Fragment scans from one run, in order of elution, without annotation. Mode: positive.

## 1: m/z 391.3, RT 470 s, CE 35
148.9,10000
150.0,6978
166.9,4343
167.9,3411
222.8,2585
261.0,2632
261.7,3030
277.9,987
279.6,1700
280.3,1470
304.0,3977
346.2,2961
351.4,1553

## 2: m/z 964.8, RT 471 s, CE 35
838.2,9561
921.5,10000

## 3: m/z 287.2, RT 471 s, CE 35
115.2,2198
158.8,5146
163.1,2196
172.9,5137
175.2,9893
198.0,2256
225.0,1236
231.2,3140
245.7,1273
259.2,1003
269.3,10000
272.9,1360
277.8,1154

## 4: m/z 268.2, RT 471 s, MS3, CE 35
212.1,10000
252.2,641

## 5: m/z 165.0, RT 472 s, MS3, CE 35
128.9,1439
146.8,10000

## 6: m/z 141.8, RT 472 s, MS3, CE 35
97.9,10000
113.8,486

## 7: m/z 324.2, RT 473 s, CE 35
268.1,10000

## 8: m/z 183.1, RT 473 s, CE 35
129.0,1169
141.9,7456
146.9,5186
165.0,10000

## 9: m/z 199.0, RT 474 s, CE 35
67.2,873
78.8,608
81.0,1613
82.0,1041
83.2,1505
93.1,1650
96.8,4683
98.0,630
100.2,1216
101.1,573
106.9,1121
107.9,1744
110.0,607
111.0,2876
121.1,706
123.0,500
128.2,957
135.1,1223
138.9,659
142.2,515
142.9,743
155.3,1349
157.3,2927
158.0,10000
163.2,2063
171.4,477
178.4,837
181.2,5122

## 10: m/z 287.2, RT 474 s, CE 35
105.1,879
135.2,975
163.1,824
182.2,987
186.8,1497
199.2,10000
224.9,2141
227.0,5786
241.3,5352
245.2,1173
246.0,1655
251.0,5303
252.1,2605
268.6,1885
269.3,4963

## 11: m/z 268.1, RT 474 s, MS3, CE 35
212.1,10000
252.2,656

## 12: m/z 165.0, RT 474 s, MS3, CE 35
68.9,568
128.9,1367
146.9,10000

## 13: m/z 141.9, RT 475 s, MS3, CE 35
97.8,10000
114.0,496

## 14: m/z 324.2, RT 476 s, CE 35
268.1,10000

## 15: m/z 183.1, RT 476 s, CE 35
129.0,938
141.9,5713
146.9,4871
164.9,10000

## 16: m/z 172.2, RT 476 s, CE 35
112.8,470
126.0,439
130.9,10000
153.4,459
154.1,1488

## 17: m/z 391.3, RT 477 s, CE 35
149.0,10000
149.8,2069
167.0,871
168.0,467
260.6,547
279.5,5488
308.3,984
351.0,2773
374.1,2126
386.4,1104

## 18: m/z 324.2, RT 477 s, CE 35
268.2,2739
269.2,10000

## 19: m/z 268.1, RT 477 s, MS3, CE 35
212.0,10000
252.2,1031

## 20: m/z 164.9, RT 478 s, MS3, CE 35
128.9,2365
147.0,10000

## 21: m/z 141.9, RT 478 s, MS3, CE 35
97.9,10000
113.9,876

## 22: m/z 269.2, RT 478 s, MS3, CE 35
129.0,414
212.1,4495
213.0,10000
253.3,1201

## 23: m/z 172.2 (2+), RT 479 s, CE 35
112.4,918
126.0,724
130.8,10000
149.1,410
153.9,1197
155.0,469

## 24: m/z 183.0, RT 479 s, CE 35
128.9,1276
141.9,7656
147.0,4832
165.0,10000

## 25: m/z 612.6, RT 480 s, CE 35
513.4,10000
595.0,1262

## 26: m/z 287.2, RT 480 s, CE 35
165.0,941
169.0,2207
174.9,8916
176.1,1381
199.0,4182
207.8,740
213.0,2086
222.9,562
223.7,417
225.0,539
229.2,578
241.0,419
246.0,5464
251.2,5049
252.1,1764
257.0,804
259.2,604
266.7,502
269.1,6758
275.1,5659
278.0,10000

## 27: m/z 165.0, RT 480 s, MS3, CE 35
129.0,4363
147.0,10000

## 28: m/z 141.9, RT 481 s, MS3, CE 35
97.8,10000
114.1,425

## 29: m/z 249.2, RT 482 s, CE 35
100.8,952
114.8,2654
117.0,842
147.2,690
172.4,2247
173.0,10000
175.0,1802
202.9,1118
231.0,1825
239.9,961

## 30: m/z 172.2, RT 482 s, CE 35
112.3,478
125.9,1177
130.8,10000
148.8,723
151.3,409
154.1,3020
155.2,551

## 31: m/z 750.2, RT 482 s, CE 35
548.4,1261
703.4,10000
705.8,2642

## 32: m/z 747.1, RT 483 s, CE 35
501.8,1576
532.1,10000
736.8,3015

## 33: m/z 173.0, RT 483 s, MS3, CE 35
58.9,1387
98.9,1444
114.5,9624
115.3,415
117.0,10000

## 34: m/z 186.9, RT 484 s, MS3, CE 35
114.8,2698
124.9,5474
142.9,2388
145.9,10000
163.9,836

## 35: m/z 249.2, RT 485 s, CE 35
101.0,642
114.8,3621
116.3,479
117.0,1371
133.2,479
158.8,568
172.5,5254
173.1,10000
174.7,1870
203.1,684
230.4,633
231.1,1191

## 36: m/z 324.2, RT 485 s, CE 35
268.1,2673
269.2,10000

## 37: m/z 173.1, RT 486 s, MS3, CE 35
58.8,665
100.8,776
114.8,2228
116.7,10000

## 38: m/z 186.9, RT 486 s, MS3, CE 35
96.8,558
114.8,2832
124.9,3296
142.8,3188
145.9,10000
163.9,1744

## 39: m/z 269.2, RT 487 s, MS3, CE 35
212.1,2291
213.1,10000
253.2,895

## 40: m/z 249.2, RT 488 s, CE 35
100.9,504
114.1,642
114.9,3704
117.1,634
133.0,661
172.9,10000
174.8,1475
193.1,510
231.0,1218
237.8,673
243.4,1685

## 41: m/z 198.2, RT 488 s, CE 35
67.0,2035
68.8,2423
71.1,1089
72.0,1846
76.9,781
79.1,1836
81.0,2632
82.9,6982
84.9,521
89.7,1060
92.8,1393
95.0,4688
96.9,9551
107.0,3245
111.0,4739
114.0,2820
120.9,3933
124.8,2517
128.2,1952
138.0,1204
140.3,1169
156.6,10000
162.1,1218
163.1,1004
169.9,506
180.0,8979
181.1,1176
198.0,557

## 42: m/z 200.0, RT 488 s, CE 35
158.9,10000
182.4,496

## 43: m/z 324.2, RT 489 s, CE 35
227.1,424
268.2,3081
269.2,10000
301.4,453

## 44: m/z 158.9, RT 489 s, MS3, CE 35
96.8,10000
112.9,833
114.7,1819
118.0,786
130.9,1943

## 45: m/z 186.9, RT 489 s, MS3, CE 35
114.9,5088
124.8,4929
142.8,6201
145.8,10000
163.7,605

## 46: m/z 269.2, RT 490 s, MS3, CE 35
212.0,3542
213.1,10000
252.3,404
253.2,1084

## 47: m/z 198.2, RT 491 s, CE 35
68.8,2930
70.9,809
71.9,697
74.1,1394
82.0,1017
82.9,10000
86.2,1032
95.0,5078
97.0,4065
99.9,1782
104.8,1139
106.9,743
110.0,1528
116.0,697
121.0,8218
125.1,5190
152.2,1918
156.9,4397
180.0,7979

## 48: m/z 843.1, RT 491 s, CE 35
700.4,10000
806.8,7510

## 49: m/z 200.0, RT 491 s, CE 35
158.9,10000
182.0,759

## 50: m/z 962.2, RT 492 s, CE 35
445.4,4163
836.8,9727
848.3,10000
936.3,3613
953.9,5225

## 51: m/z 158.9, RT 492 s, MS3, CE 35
96.9,10000
113.0,1055
114.9,1710
117.9,428
140.5,413

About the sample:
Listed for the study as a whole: food metagenome, blank sample
Instrument: LTQ-FT (Thermo Fisher Scientific)
Sample: organism: food metagenome; food: Pork hum
Dataset: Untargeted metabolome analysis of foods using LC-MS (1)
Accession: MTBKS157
